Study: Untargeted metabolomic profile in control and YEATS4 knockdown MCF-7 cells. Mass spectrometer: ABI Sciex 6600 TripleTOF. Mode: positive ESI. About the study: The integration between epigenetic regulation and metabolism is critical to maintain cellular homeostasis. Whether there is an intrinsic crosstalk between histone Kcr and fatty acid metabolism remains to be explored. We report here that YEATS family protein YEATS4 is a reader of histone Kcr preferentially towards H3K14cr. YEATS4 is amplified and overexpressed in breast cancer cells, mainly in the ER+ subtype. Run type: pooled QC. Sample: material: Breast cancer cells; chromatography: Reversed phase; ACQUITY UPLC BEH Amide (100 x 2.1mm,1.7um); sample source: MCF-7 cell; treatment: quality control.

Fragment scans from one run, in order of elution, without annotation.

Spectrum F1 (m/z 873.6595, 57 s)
181.022 / 20; 184.077 / 80; 186.891 / 20; 189.103 / 20; 199.927 / 20; 203.925 / 40;
211.785 / 20; 217.981 / 20; 220.812 / 20; 236.024 / 20; 249.188 / 20; 251.006 / 20;
309.887 / 20; 456.878 / 40; 543.775 / 40; 600.524 / 40; 855.632 / 40; 859.633 / 100

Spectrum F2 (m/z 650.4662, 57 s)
184.077 / 100

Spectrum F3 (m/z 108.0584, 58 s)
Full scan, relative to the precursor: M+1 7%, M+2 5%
54.036 / 18; 81.047 / 100; 93.061 / 4

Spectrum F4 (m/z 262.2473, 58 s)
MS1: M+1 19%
43.055 / 17; 57.071 / 11; 70.071 / 17; 71.086 / 11; 81.047 / 28; 88.079 / 67;
102.095 / 45; 104.026 / 6; 105.058 / 6; 105.994 / 6; 113.006 / 6; 115.879 / 6;
156.183 / 11; 200.208 / 100; 234.103 / 11; 242.072 / 11; 244.239 / 23; 262.249 / 48

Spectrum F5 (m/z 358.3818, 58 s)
45.034 / 2; 57.069 / 3; 70.070 / 4; 71.087 / 2; 74.910 / 2; 87.044 / 5;
88.079 / 5; 89.065 / 2; 91.104 / 2; 96.858 / 2; 102.090 / 3; 106.089 / 4;
131.073 / 2; 228.078 / 2; 228.233 / 2; 309.818 / 2; 340.374 / 9; 358.382 / 100

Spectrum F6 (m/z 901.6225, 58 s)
50.981 / 33; 53.916 / 33; 112.952 / 33; 148.065 / 33; 184.076 / 33; 244.035 / 33;
273.126 / 33; 312.990 / 33; 333.704 / 33; 340.358 / 33; 358.390 / 33; 388.301 / 33;
404.181 / 33; 604.589 / 33; 617.819 / 33; 691.597 / 33; 758.581 / 33; 901.632 / 100

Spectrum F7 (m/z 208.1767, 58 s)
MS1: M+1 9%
41.040 / 3; 57.039 / 3; 59.052 / 6; 69.070 / 6; 81.072 / 3; 91.056 / 46;
93.068 / 3; 103.057 / 3; 105.072 / 3; 106.073 / 4; 111.091 / 3; 117.076 / 8;
120.083 / 7; 148.116 / 3; 178.128 / 9; 192.148 / 12; 193.152 / 29; 208.176 / 100

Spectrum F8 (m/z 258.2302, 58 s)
45.034 / 33; 70.066 / 100; 89.065 / 11; 90.065 / 11; 91.059 / 11; 105.070 / 6;
109.102 / 11; 117.070 / 11; 144.089 / 17; 180.831 / 11; 190.166 / 11; 202.163 / 11;
203.216 / 11; 208.178 / 17; 209.151 / 11; 225.243 / 11; 241.093 / 11; 258.227 / 11

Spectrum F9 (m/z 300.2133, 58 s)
45.034 / 61; 55.057 / 8; 56.050 / 15; 57.069 / 7; 67.055 / 15; 69.072 / 12;
79.054 / 4; 81.071 / 8; 82.066 / 5; 83.087 / 10; 89.062 / 100; 93.073 / 8;
95.088 / 14; 97.106 / 5; 133.090 / 19; 252.277 / 19; 264.278 / 17; 282.293 / 37

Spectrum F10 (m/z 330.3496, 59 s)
41.039 / 5; 45.031 / 5; 70.070 / 5; 85.064 / 5; 89.067 / 5; 91.054 / 5;
98.986 / 11; 99.119 / 3; 102.096 / 5; 106.093 / 5; 133.095 / 5; 134.101 / 5;
240.278 / 5; 252.272 / 5; 282.307 / 5; 296.079 / 5; 312.344 / 8; 330.347 / 100

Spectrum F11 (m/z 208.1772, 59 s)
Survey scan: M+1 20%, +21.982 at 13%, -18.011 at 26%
41.041 / 3; 45.038 / 2; 57.035 / 3; 59.049 / 11; 69.070 / 6; 91.057 / 34;
115.061 / 2; 117.073 / 7; 120.083 / 7; 131.089 / 2; 151.100 / 2; 178.130 / 7;
190.168 / 2; 192.142 / 20; 193.152 / 38; 208.176 / 100

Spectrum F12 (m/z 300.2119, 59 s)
45.034 / 60; 55.056 / 9; 56.049 / 11; 57.072 / 5; 60.046 / 5; 67.056 / 9;
69.072 / 10; 79.056 / 6; 81.071 / 7; 83.089 / 10; 89.062 / 100; 93.072 / 5;
95.086 / 7; 97.105 / 6; 133.090 / 25; 252.279 / 15; 264.278 / 12; 282.288 / 26
